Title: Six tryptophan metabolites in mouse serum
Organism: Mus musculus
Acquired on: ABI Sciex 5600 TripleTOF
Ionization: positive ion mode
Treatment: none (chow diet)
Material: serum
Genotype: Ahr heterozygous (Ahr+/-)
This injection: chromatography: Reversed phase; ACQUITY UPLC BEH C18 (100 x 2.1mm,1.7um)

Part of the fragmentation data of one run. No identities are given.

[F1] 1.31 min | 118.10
<mz>100.111 74.097 72.934 72.080 59.072 58.064</mz>
<intensity>317 363 534 913 2993 10000</intensity>

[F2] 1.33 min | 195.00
<mz>195.000 152.910 149.084 149.077 135.899 124.086 121.069 119.007 107.065 95.058 83.065</mz>
<intensity>7358 3259 6435 5362 3074 2936 967 3835 10000 4284 3203</intensity>

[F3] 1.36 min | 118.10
<mz>89.937 72.937 72.084 72.078 71.930 59.073 58.065 57.935 55.933</mz>
<intensity>442 3201 540 324 1318 2654 10000 400 934</intensity>

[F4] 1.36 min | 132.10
<mz>90.903 90.054 72.934 71.929 55.933</mz>
<intensity>10000 1532 875 304 771</intensity>

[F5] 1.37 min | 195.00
<mz>124.086</mz>
<intensity>10000</intensity>

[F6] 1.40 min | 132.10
<mz>90.902 90.055 86.099 72.935 70.066 55.934</mz>
<intensity>10000 1785 336 624 725 986</intensity>

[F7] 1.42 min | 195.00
<mz>152.080 150.954 150.946 113.027 101.001 56.942</mz>
<intensity>2510 7502 10000 2164 2046 3071</intensity>

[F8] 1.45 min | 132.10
<mz>90.054 86.058 72.938 72.926 55.055</mz>
<intensity>10000 801 738 492 1068</intensity>

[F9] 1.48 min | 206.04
<mz>84.082</mz>
<intensity>10000</intensity>

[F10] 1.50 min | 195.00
<mz>177.003 163.948 150.948 136.045 79.022 68.967 56.965</mz>
<intensity>7300 1757 6743 1600 10000 3418 6318</intensity>

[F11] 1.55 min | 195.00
<mz>175.031 160.071 159.069 158.062 152.062 134.056 131.065 130.067 130.060 127.037 122.060 121.063 109.074 84.080 78.043 77.038 71.006</mz>
<intensity>3301 1052 1049 4185 3079 3853 10000 4744 4270 1875 4595 7324 3474 2289 735 730 2805</intensity>

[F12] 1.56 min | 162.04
<mz>116.069 115.963 115.952 103.047 103.040 102.094 89.940 85.027 84.046 73.029 72.935 71.929 60.079 58.068 58.062 57.944 56.942 55.933</mz>
<intensity>6181 1853 3707 1165 6695 1478 2502 1586 1578 10000 6660 2189 4958 2624 1312 3929 1298 2359</intensity>

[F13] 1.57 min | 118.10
<mz>76.933 72.080 71.930 59.928 59.073 59.050 58.065 57.058 56.050 55.054 53.040</mz>
<intensity>787 10000 390 344 2495 484 7129 1936 1110 6191 422</intensity>

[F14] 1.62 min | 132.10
<mz>113.962 110.977 90.903 90.053 87.054 86.028 86.015 72.937 58.067 58.051 56.964 55.935</mz>
<intensity>1070 704 10000 4104 312 1161 465 2025 764 382 756 562</intensity>

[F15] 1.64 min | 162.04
<mz>144.067 126.967 126.053 116.069 103.040 102.092 100.939 99.975 97.975 85.029 74.058 73.028 72.937 60.080 58.064 57.033 55.936 55.016</mz>
<intensity>1198 675 1121 4775 5534 4055 802 1597 790 2596 687 10000 3018 3537 2861 1583 762 1814</intensity>

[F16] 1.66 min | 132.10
<mz>132.101 113.969 110.975 90.903 90.054 89.942 86.057 72.938 69.068 68.050 66.992 66.982 62.929 56.963 55.933</mz>
<intensity>525 325 1122 10000 4275 722 1271 1560 759 565 498 374 664 460 859</intensity>

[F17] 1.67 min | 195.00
<mz>189.024 159.065 158.058 156.051 148.959 136.046 131.079 130.067 129.027 128.028 127.032 121.099 104.052 103.052 95.063 81.043 77.039 58.064</mz>
<intensity>3682 6333 6733 1672 2451 3123 2299 10000 3420 6060 2263 2209 2048 2378 1958 2410 2937 1530</intensity>

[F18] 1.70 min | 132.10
<mz>113.959 90.943 90.902 90.051 89.942 87.078 86.031 73.933 72.935 55.939 55.932</mz>
<intensity>552 822 10000 4866 490 482 320 889 2157 322 967</intensity>

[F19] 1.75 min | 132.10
<mz>113.958 90.902 90.057 90.034 73.937 72.936 72.060 71.013 62.928 55.933</mz>
<intensity>1095 10000 2028 401 950 2289 410 305 574 1110</intensity>

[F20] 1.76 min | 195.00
<mz>173.029 160.073 159.060 158.061 153.916 150.056 149.071 136.043 130.068 128.032 127.032 108.052 86.058 80.054 78.044 72.935 69.070 55.931</mz>
<intensity>2069 4976 6943 4993 2927 4382 960 1376 10000 3560 5317 7358 8169 1407 2084 1343 1960 1176</intensity>

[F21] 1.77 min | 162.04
<mz>144.063 134.071 116.106 116.068 103.038 102.932 102.099 102.088 101.022 89.943 85.030 73.027 72.941 70.064 60.081 58.063 57.032 55.935</mz>
<intensity>1227 592 826 5300 3669 1037 1420 1420 770 1939 5019 10000 1746 2031 3950 1362 868 2122</intensity>

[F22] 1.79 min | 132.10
<mz>90.903 90.057 90.038 89.940 86.049 84.043 73.936 72.935 56.049 55.945 55.935</mz>
<intensity>10000 1008 432 648 2338 2686 333 2074 966 341 1544</intensity>

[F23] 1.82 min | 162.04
<mz>116.069 115.950 103.046 103.038 102.097 102.089 99.971 99.965 89.939 85.027 73.028 72.936 70.066 60.082 58.067 57.937 57.033 55.935</mz>
<intensity>3482 898 953 2857 421 1170 417 626 1186 1346 10000 2065 2444 1795 643 476 472 1014</intensity>

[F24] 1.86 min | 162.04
<mz>144.063 143.955 126.970 116.075 116.068 116.042 103.038 102.094 99.969 85.025 73.029 72.937 70.063 60.082 58.063 56.049 55.934</mz>
<intensity>739 984 693 663 1912 442 3269 1575 1230 2554 10000 543 1039 2990 2111 461 1534</intensity>

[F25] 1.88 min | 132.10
<mz>114.054 90.942 90.903 90.053 89.938 86.051 84.045 73.935 72.936 71.931 62.929 56.048 55.933</mz>
<intensity>450 1072 10000 1487 933 1564 1868 610 2244 656 669 1183 1166</intensity>

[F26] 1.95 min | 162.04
<mz>120.067 116.071 103.046 99.971 98.962 85.041 85.031 74.059 73.028 72.933 70.064 60.089 60.082 59.075 58.068 57.034 56.051 55.935</mz>
<intensity>1008 2081 1494 736 1757 509 509 1996 10000 707 2156 428 1020 990 982 556 1723 413</intensity>

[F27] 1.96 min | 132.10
<mz>114.052 90.904 90.060 90.051 86.051 86.047 85.047 84.044 77.040 73.944 73.935 72.939 71.933 67.930 58.049 56.935 56.051 55.023</mz>
<intensity>3943 10000 3342 1869 1827 1371 908 2483 1729 1693 3472 6372 1252 812 1500 1486 2949 731</intensity>

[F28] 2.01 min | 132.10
<mz>113.964 104.046 90.903 90.052 86.048 84.053 72.938 62.928 55.934</mz>
<intensity>408 520 10000 798 969 351 1317 556 572</intensity>

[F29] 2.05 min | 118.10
<mz>89.939 76.933 72.936 72.079 71.928 59.072 58.064 56.047 55.933 55.053</mz>
<intensity>315 711 2244 877 1063 2912 10000 497 552 574</intensity>

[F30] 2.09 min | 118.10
<mz>89.940 72.936 72.079 71.927 59.072 58.064 57.056 56.940 55.934</mz>
<intensity>703 2539 1117 1212 2874 10000 378 302 427</intensity>

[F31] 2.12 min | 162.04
<mz>134.066 118.033 117.933 116.071 103.055 103.036 85.026 73.029 72.934 71.928 70.063 60.082 55.933</mz>
<intensity>831 1560 779 7017 728 3278 4467 10000 4797 304 300 3061 2953</intensity>

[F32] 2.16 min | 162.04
<mz>134.059 132.053 117.936 116.066 103.040 103.033 102.092 89.038 85.029 73.027 72.939 60.080 58.064 55.935</mz>
<intensity>3510 387 5121 3084 1401 342 2042 636 2639 10000 2157 1436 1540 756</intensity>

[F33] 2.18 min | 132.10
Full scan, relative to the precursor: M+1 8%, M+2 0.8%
<mz>132.102 90.902 86.096 69.070 58.065 57.057 56.049 55.054</mz>
<intensity>2207 395 10000 7031 748 2374 2627 363</intensity>

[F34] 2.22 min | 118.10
<mz>89.939 76.929 72.936 71.929 59.072 58.064 55.934 55.054</mz>
<intensity>519 360 2107 995 3196 10000 696 873</intensity>

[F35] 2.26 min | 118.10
<mz>89.941 72.937 71.932 71.926 59.930 59.073 58.065 57.895 56.048 55.933</mz>
<intensity>1664 2742 488 496 530 3835 10000 452 538 717</intensity>

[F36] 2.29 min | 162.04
<mz>144.058 134.064 117.043 116.075 103.038 100.931 98.963 85.027 77.037 73.027 70.065 60.080 58.064 57.936</mz>
<intensity>986 2900 1185 3008 1111 550 1089 1136 1201 10000 1375 424 834 1250</intensity>

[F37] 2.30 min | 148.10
<mz>84.038</mz>
<intensity>10000</intensity>

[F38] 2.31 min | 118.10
<mz>89.939 76.935 72.937 72.080 71.928 59.929 59.073 58.065 55.933 55.057</mz>
<intensity>1691 579 7729 1794 2004 1164 3091 10000 1389 980</intensity>

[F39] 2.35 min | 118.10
<mz>89.939 72.938 72.078 71.929 59.072 58.066 55.933</mz>
<intensity>1194 3589 343 2703 2025 10000 863</intensity>

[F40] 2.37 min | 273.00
<mz>273.168 273.097</mz>
<intensity>10000 2527</intensity>

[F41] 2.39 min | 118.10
<mz>89.940 76.929 72.937 72.080 71.928 59.073 58.064 55.934</mz>
<intensity>1423 1020 3854 1013 598 2101 10000 1513</intensity>

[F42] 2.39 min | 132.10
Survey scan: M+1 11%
<mz>132.102 90.904 86.096 86.006 72.936 71.929 69.069 62.931 55.934</mz>
<intensity>1493 10000 8418 714 1639 1053 1086 381 1157</intensity>

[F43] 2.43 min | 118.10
<mz>89.938 77.024 76.932 72.937 72.079 71.929 59.929 59.073 58.065 57.931 56.945 55.934 55.052</mz>
<intensity>964 577 860 2893 386 1801 313 2417 10000 423 305 922 383</intensity>

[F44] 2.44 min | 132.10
<mz>132.101 115.016 113.963 90.903 86.096 86.005 73.936 72.938 71.931 58.994 57.988 55.933</mz>
<intensity>1533 409 508 10000 5054 5908 328 2712 727 2986 1584 1229</intensity>

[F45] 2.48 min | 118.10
<mz>89.935 72.938 71.928 59.073 58.065 55.933</mz>
<intensity>1090 3817 576 3223 10000 877</intensity>

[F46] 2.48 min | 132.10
<mz>90.940 90.902 90.056 89.938 86.096 86.060 86.005 73.937 72.937 71.927 69.068 62.931 58.995 57.985 57.057 55.934</mz>
<intensity>532 10000 441 441 5405 432 3691 480 2240 718 464 443 2479 390 421 911</intensity>

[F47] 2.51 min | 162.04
<mz>134.075 130.955 116.072 103.040 102.931 98.963 79.047 73.028 70.065 60.078 57.934 55.934</mz>
<intensity>1263 936 2969 831 830 1628 485 10000 457 2991 623 1449</intensity>

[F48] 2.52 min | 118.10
<mz>89.938 76.936 72.936 71.928 59.930 59.072 58.065 57.058 55.934</mz>
<intensity>1652 304 5020 2074 848 2625 10000 784 3171</intensity>

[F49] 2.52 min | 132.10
<mz>132.100 90.942 90.903 90.054 89.942 86.095 73.937 72.937 71.926 62.927 56.937 56.049 55.938 55.932</mz>
<intensity>409 1132 10000 338 506 4094 306 3728 906 965 403 400 488 1078</intensity>

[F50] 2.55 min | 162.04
<mz>143.896 116.072 116.049 103.038 98.961 73.028 70.066 60.079 57.934</mz>
<intensity>332 2235 596 1404 1652 10000 1621 429 1895</intensity>

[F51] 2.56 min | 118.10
<mz>89.941 76.929 72.937 72.083 71.928 59.072 58.939 58.065 56.053 55.933 55.052</mz>
<intensity>1709 1249 5952 333 1614 2648 452 10000 551 1674 692</intensity>

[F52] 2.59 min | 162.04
<mz>134.055 116.068 103.041 82.013 73.029 70.067 57.934</mz>
<intensity>756 2344 883 788 10000 1274 497</intensity>

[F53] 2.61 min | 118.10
<mz>89.941 72.938 71.928 59.073 58.065 55.934</mz>
<intensity>681 4270 1377 2949 10000 1665</intensity>

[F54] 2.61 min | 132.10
<mz>132.100 90.940 90.903 89.941 86.097 86.064 73.939 72.938 71.928 68.049 62.930 55.934</mz>
<intensity>316 525 10000 622 2510 766 591 1112 980 567 851 1152</intensity>

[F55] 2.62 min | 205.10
<mz>149.023</mz>
<intensity>10000</intensity>

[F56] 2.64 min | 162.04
<mz>144.063 134.065 116.066 102.088 99.969 98.961 97.967 73.028 70.068</mz>
<intensity>1128 816 4810 950 1410 1169 698 10000 393</intensity>

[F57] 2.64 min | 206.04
<mz>115.953</mz>
<intensity>10000</intensity>

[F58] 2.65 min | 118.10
<mz>89.940 72.937 71.929 59.072 58.065 57.932 55.934</mz>
<intensity>1323 4573 2070 2781 10000 433 1274</intensity>

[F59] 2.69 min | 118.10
<mz>89.939 76.932 72.936 71.930 59.073 58.065 56.944 55.933</mz>
<intensity>1186 310 2842 1780 3643 10000 427 991</intensity>

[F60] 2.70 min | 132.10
<mz>132.101 113.960 90.903 89.941 86.094 86.061 73.936 72.935 71.928 68.050 62.929 55.934</mz>
<intensity>1105 1592 10000 461 1901 535 1005 1166 652 317 942 1122</intensity>

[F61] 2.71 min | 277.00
<mz>173.867</mz>
<intensity>10000</intensity>

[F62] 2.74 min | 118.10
<mz>91.053 89.940 72.937 71.928 59.929 59.072 58.065 57.941 56.051 55.934</mz>
<intensity>680 683 5078 1736 306 3250 10000 334 326 1255</intensity>

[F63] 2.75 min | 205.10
<mz>205.100 149.034</mz>
<intensity>3521 10000</intensity>

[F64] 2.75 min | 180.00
<mz>82.013</mz>
<intensity>10000</intensity>

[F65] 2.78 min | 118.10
<mz>98.958 89.940 76.933 72.937 72.082 71.927 59.074 58.065 57.933 56.051 55.933</mz>
<intensity>497 1156 312 2800 336 544 1671 10000 450 320 323</intensity>

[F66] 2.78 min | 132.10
<mz>113.965 113.956 103.959 90.942 90.903 89.944 86.097 73.938 72.937 71.929 69.074 62.930 55.934</mz>
<intensity>432 432 413 836 10000 895 1439 1404 3284 572 561 428 2260</intensity>

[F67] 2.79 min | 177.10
<mz>177.100 158.968 158.946 149.021 135.927 131.084 121.026 117.936 107.059 100.931 91.049 90.902 89.941 86.951 72.935 65.036 56.941 55.934</mz>
<intensity>2595 9839 2458 10000 3032 3721 2146 5684 3027 1306 1241 1240 1233 1213 1666 3147 4661 6465</intensity>

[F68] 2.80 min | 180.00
<mz>162.130</mz>
<intensity>10000</intensity>

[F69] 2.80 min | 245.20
<mz>86.098</mz>
<intensity>10000</intensity>

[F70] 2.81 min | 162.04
<mz>116.076 116.067 98.959 90.037 82.020 73.028 70.940 70.063 60.080 57.934 56.966</mz>
<intensity>2161 1254 356 340 486 10000 453 2668 416 1097 406</intensity>

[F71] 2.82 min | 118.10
<mz>89.939 72.936 71.930 59.072 58.945 58.065 57.931 55.934</mz>
<intensity>1063 4019 1801 2708 336 10000 1104 850</intensity>

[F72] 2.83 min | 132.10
<mz>132.102 90.943 90.903 89.940 86.095 73.938 72.938 71.927 69.068 62.929 56.052 55.934</mz>
<intensity>484 1906 10000 1597 893 1403 2264 1249 525 626 394 834</intensity>

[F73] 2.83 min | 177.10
<mz>149.069 149.017 135.928 130.920 117.935 115.055 114.984 96.961 94.901 91.061 90.902 77.033 72.936 71.927 65.037 59.050 56.940 55.932</mz>
<intensity>522 10000 499 1958 2323 1836 5273 2527 1250 1224 815 751 4749 363 1725 986 2421 1599</intensity>

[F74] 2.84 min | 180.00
<mz>180.096 180.059</mz>
<intensity>10000 3333</intensity>
